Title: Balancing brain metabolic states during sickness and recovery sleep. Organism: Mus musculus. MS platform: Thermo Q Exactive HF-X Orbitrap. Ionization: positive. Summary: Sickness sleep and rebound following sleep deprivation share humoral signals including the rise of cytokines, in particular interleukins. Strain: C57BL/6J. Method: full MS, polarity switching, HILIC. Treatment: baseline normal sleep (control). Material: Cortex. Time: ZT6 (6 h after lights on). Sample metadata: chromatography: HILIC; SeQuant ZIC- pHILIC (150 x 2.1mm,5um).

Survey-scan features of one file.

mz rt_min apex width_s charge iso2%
88.0756 20.94 6.3e6 13 - -
85.0760 20.94 1.2e6 5 - -
239.1387 21.15 4.5e6 9 - -
85.0760 21.15 6.2e5 5 - -
114.0662 21.26 4.3e6 11 - -
239.1388 21.30 4.7e6 17 - -
194.0845 21.30 1.7e6 34 - -
98.0712 21.32 2.6e6 5 - -
140.0818 21.32 1.4e6 5 - -
112.0869 21.32 1.4e6 5 - -
137.0822 21.32 9.6e5 5 - -
110.0712 21.32 8.6e5 5 - -
97.0760 21.32 6.5e5 5 - -
122.0712 21.32 6.3e5 5 - -
136.0869 21.32 4.8e5 5 - -
154.0974 21.32 4.7e5 9 - -
138.0662 21.32 4.6e5 5 - -
152.0818 21.32 4.5e5 5 - -
126.0662 21.32 4.5e5 5 - -
167.0927 21.32 4.0e5 8 - -
163.0978 21.32 3.8e5 5 - -
95.0604 21.32 3.7e5 5 - -
156.0768 21.32 3.7e5 7 - -
117.0658 21.32 3.6e5 8 - -
209.1032 21.32 3.4e5 5 - -
194.0845 21.40 1.5e6 9 - -
135.1015 21.45 3.0e6 180 - -
194.0845 21.55 1.5e6 7 - -
98.0712 21.57 1.1e6 6 - -
112.0869 21.57 8.0e5 5 - -
85.0760 21.57 6.9e5 5 - -
110.0712 21.57 5.7e5 5 - -
122.0712 21.57 3.8e5 6 - -
97.0760 21.57 3.8e5 5 - -
137.0822 21.57 2.9e5 7 - -
239.1388 21.61 4.8e6 11 - -
85.0760 21.70 9.6e5 3 - -
194.0845 21.74 1.7e6 10 - -
239.1388 21.78 4.9e6 9 - -
104.0705 21.80 2.6e6 24 - -
85.0760 21.80 1.3e6 3 - -
239.1388 21.86 5.0e6 14 - -
85.0760 21.91 2.5e6 5 - -
103.0865 21.91 6.3e5 9 - -
76.0393 21.91 3.1e5 6 - -
104.0705 21.93 2.6e6 11 - -
194.0845 21.97 1.7e6 15 - -
112.0869 22.03 6.7e5 10 - -
97.0760 22.03 4.0e5 6 - -
111.0916 22.03 2.9e5 9 - -
194.0845 22.07 1.7e6 5 - -
85.0760 22.07 1.0e6 6 - -
110.0713 22.12 5.0e5 10 - -
122.0712 22.12 4.2e5 14 - -
85.0760 22.20 1.8e6 5 - -
114.0662 22.30 4.5e6 64 - -
98.0712 22.37 1.0e6 6 - -
194.0845 22.39 2.1e6 11 - -
85.0760 22.41 6.3e5 7 - -
85.0760 22.54 1.0e6 5 - -
239.1388 22.56 5.2e6 40 - -
85.0760 22.62 2.8e6 3 - -
194.0845 22.62 2.3e6 14 - -
83.0603 22.62 1.7e6 180 - -
103.0866 22.62 1.2e6 7 - -
101.0345 22.62 3.1e5 5 - -
98.0713 22.64 2.0e6 5 - -
140.0818 22.64 1.3e6 5 - -
112.0869 22.64 1.2e6 5 - -
137.0822 22.64 1.0e6 5 - -
123.0665 22.64 1.0e6 5 - -
179.0927 22.64 9.1e5 9 - -
110.0713 22.64 8.4e5 3 - -
122.0713 22.64 7.1e5 5 - -
84.0556 22.64 6.9e5 5 - -
152.0818 22.64 5.8e5 5 - -
165.0771 22.64 5.3e5 5 - -
97.0760 22.64 5.3e5 5 - -
136.0869 22.64 5.0e5 5 - -
95.0603 22.64 4.9e5 5 - -
138.0662 22.64 4.1e5 5 - -
156.0768 22.64 3.9e5 6 - -
167.0927 22.64 3.6e5 6 - -
163.0978 22.64 3.5e5 8 - -
170.0924 22.64 3.5e5 7 - -
149.0822 22.64 3.5e5 6 - -
126.0662 22.64 3.4e5 5 - -
154.0975 22.64 3.3e5 7 - -
176.0927 22.64 3.2e5 8 - -
125.0821 22.64 3.1e5 5 - -
142.0611 22.64 3.0e5 6 - -
104.0705 22.75 3.6e6 46 - -
194.0845 22.75 2.4e6 16 - -
73.0760 22.75 4.9e5 5 - -
85.0760 22.92 1.6e6 3 - -
103.0866 22.92 4.1e5 6 - -
130.1590 22.96 1.8e6 87 - -
171.1127 23.04 4.0e6 119 - -
104.0705 23.10 3.8e6 29 - -
85.0760 23.10 3.5e6 5 - -
194.0845 23.10 2.6e6 13 - -
103.0865 23.10 1.2e6 8 - -
98.0712 23.10 9.1e5 8 - -
110.0712 23.10 5.6e5 7 - -
76.0393 23.10 3.6e5 8 - -
124.0970 23.15 1.1e6 9 - -
125.0709 23.17 4.0e6 158 - -
98.0712 23.23 4.4e6 5 - -
73.0759 23.23 4.3e6 5 - -
171.1126 23.23 4.2e6 7 - -
112.0868 23.23 2.6e6 5 - -
140.0817 23.23 1.7e6 5 - -
137.0821 23.23 1.2e6 8 - -
89.0708 23.23 9.4e5 5 - -
102.0660 23.23 7.5e5 5 - -
179.0926 23.23 7.5e5 9 - -
84.0555 23.23 7.4e5 5 - -
117.0657 23.23 6.5e5 5 - -
156.0766 23.23 6.2e5 6 - -
154.0974 23.23 5.9e5 6 - -
110.0711 23.23 5.0e5 5 - -
126.0660 23.23 4.9e5 5 - -
167.0926 23.23 4.8e5 6 - -
97.0760 23.23 4.8e5 5 - -
152.0817 23.23 4.2e5 7 - -
130.0974 23.23 4.0e5 10 - -
136.0868 23.23 3.7e5 5 - -
138.0661 23.23 3.6e5 5 - -
100.0504 23.23 3.3e5 5 - -
100.0392 23.23 2.9e5 5 - -
166.0974 23.25 1.4e6 234 - -
239.1388 23.29 5.1e6 8 - -
194.0844 23.29 2.9e6 10 - -
104.0705 23.33 3.7e6 9 - -
85.0760 23.33 1.7e6 6 - -
103.0866 23.36 5.2e5 8 - -
104.0706 23.46 3.8e6 5 - -
125.0709 23.46 3.7e6 19 - -
194.0845 23.46 3.0e6 9 - -
194.0845 23.54 3.0e6 7 - -
98.0713 23.59 2.1e6 5 - -
140.0818 23.59 1.2e6 5 - -
112.0869 23.59 1.1e6 5 - -
137.0822 23.59 8.6e5 5 - -
84.0556 23.59 8.4e5 5 - -
73.0760 23.59 6.8e5 5 - -
126.0662 23.59 5.0e5 5 - -
122.0712 23.59 5.0e5 5 - -
138.0662 23.59 4.6e5 6 - -
152.0819 23.59 4.3e5 5 - -
136.0870 23.59 3.9e5 5 - -
128.0818 23.59 3.7e5 6 - -
167.0927 23.59 3.3e5 6 - -
163.0978 23.59 3.2e5 8 - -
154.0975 23.59 3.1e5 3 - -
104.0705 23.65 4.2e6 17 - -
85.0760 23.65 6.2e5 5 - -
125.0709 23.67 3.9e6 22 - -
194.0845 23.69 3.1e6 8 - -
85.0760 23.80 2.7e6 5 - -
103.0866 23.80 7.8e5 10 - -
110.0713 23.80 5.3e5 6 - -
76.0393 23.80 3.0e5 11 - -
239.1388 23.82 4.8e6 23 - -
132.1019 23.86 1.4e6 45 - -
194.0845 23.92 3.1e6 6 - -
85.0760 23.99 2.0e6 5 - -
85.0760 24.11 3.0e6 5 - -
83.0603 24.11 1.6e6 72 - -
76.0393 24.11 3.6e5 7 - -
239.1388 24.13 4.8e6 42 - -
104.0705 24.13 4.5e6 24 - -
217.1069 24.13 2.2e6 16 - -
98.0712 24.14 1.2e6 6 - -
73.0759 24.14 7.6e5 5 - -
140.0818 24.14 5.0e5 7 - -
112.0869 24.16 8.3e5 7 - -
110.0712 24.16 6.0e5 8 - -
97.0760 24.16 4.7e5 7 - -
151.0979 24.16 3.3e5 9 - -
111.0916 24.16 2.9e5 9 - -
85.0759 24.26 1.5e6 5 - -
114.0662 24.35 3.2e6 101 - -
132.1019 24.35 1.5e6 16 - -
98.0712 24.37 1.6e6 5 - -
112.0869 24.37 9.4e5 5 - -
85.0760 24.37 8.2e5 5 - -
110.0713 24.37 7.0e5 5 - -
97.0760 24.37 5.5e5 5 - -
136.0869 24.37 3.7e5 5 - -
137.0822 24.37 3.7e5 7 - -
130.1590 24.45 2.5e6 85 - -
104.0705 24.47 4.8e6 8 - -
85.0760 24.47 1.8e6 5 - -
103.0866 24.47 4.3e5 9 - -
76.0393 24.47 3.1e5 8 - -
194.0845 24.51 3.7e6 38 - -
130.1590 24.56 2.9e6 5 - -
239.1388 24.64 5.0e6 24 - -
104.0705 24.66 5.0e6 14 - -
171.1127 24.66 4.8e6 103 - -
124.0969 24.70 1.5e6 6 - -
132.1019 24.75 1.5e6 34 - -
85.0760 24.75 1.2e6 5 - -
103.0865 24.75 3.1e5 6 - -
110.0713 24.81 6.3e5 6 - -
135.1015 24.85 3.3e6 225 - -
207.1239 24.91 9.1e5 345 - -
137.0821 24.91 4.1e5 9 - -
179.0927 24.91 3.3e5 9 - -
104.0705 24.93 5.3e6 15 - -
125.0709 24.93 4.3e6 82 - -
118.0862 24.93 3.9e6 75 - -
194.0845 24.94 4.1e6 24 - -
171.1127 25.00 4.7e6 5 - -
239.1388 25.02 4.6e6 5 - -
239.1388 25.08 4.7e6 14 - -
85.0759 25.08 3.3e6 5 - -
103.0865 25.08 1.0e6 6 - -
110.0712 25.08 6.5e5 5 - -
84.0556 25.08 6.2e5 5 - -
76.0392 25.08 4.8e5 3 - -
101.0345 25.08 2.9e5 6 - -
112.0869 25.15 1.5e6 6 - -
110.0713 25.15 9.0e5 6 - -
126.1025 25.15 8.9e5 13 - -
151.0979 25.15 7.2e5 9 - -
122.0712 25.15 7.2e5 6 - -
111.0916 25.15 6.7e5 6 - -
97.0760 25.15 6.6e5 6 - -
137.0822 25.15 5.3e5 5 - -
136.0869 25.15 4.4e5 6 - -
125.0821 25.15 3.6e5 6 - -
98.0712 25.19 1.4e6 6 - -
132.1019 25.19 1.4e6 9 - -
85.0760 25.19 1.3e6 5 - -
104.0705 25.21 5.3e6 14 - -
194.0845 25.21 4.4e6 18 - -
85.0760 25.29 8.2e5 5 - -
110.0713 25.29 7.5e5 5 - -
104.0706 25.34 5.2e6 13 - -
239.1388 25.34 4.7e6 10 - -
194.0845 25.34 4.3e6 10 - -
85.0760 25.38 1.2e6 5 - -
104.0705 25.55 5.1e6 8 - -
85.0759 25.57 1.4e6 3 - -
103.0865 25.57 4.2e5 5 - -
104.0705 25.63 5.5e6 7 - -
239.1388 25.63 4.6e6 23 - -
194.0845 25.63 4.6e6 19 - -
130.1590 25.63 4.1e6 74 - -
166.0975 25.63 1.3e6 103 - -
85.0760 25.65 1.3e6 5 - -
103.0865 25.65 3.5e5 5 - -
98.0713 25.74 4.4e6 5 - -
73.0760 25.74 3.0e6 5 - -
112.0869 25.74 2.7e6 5 - -
140.0818 25.74 1.7e6 5 - -
137.0822 25.74 1.3e6 6 - -
123.0665 25.74 9.7e5 7 - -
179.0927 25.74 8.3e5 6 - -
84.0556 25.74 7.2e5 5 - -
156.0768 25.74 7.1e5 6 - -
89.0709 25.74 7.0e5 5 - -
110.0713 25.74 6.8e5 5 - -
126.0662 25.74 6.5e5 5 - -
117.0658 25.74 6.2e5 6 - -
152.0819 25.74 6.2e5 5 - -
154.0975 25.74 6.0e5 8 - -
97.0760 25.74 6.0e5 5 - -
128.0819 25.74 4.8e5 5 - -
167.0928 25.74 4.6e5 7 - -
138.0662 25.74 4.2e5 5 - -
136.0869 25.74 4.1e5 5 - -
100.0505 25.74 3.6e5 5 - -
163.0978 25.74 3.6e5 7 - -
130.0975 25.74 3.6e5 9 - -
143.0816 25.74 3.2e5 7 - -
129.0658 25.74 2.9e5 5 - -
176.0926 25.74 2.9e5 8 - -
194.0845 25.80 4.5e6 8 - -
104.0705 25.92 5.8e6 13 - -
98.0712 25.92 2.1e6 5 - -
85.0760 25.92 2.0e6 5 - -
112.0868 25.92 1.3e6 5 - -
140.0818 25.92 8.8e5 5 - -
110.0712 25.92 8.3e5 5 - -
137.0821 25.92 6.1e5 7 - -
122.0712 25.92 5.1e5 9 - -
103.0865 25.92 4.8e5 9 - -
123.0664 25.92 3.7e5 5 - -
165.0771 25.92 3.3e5 8 - -
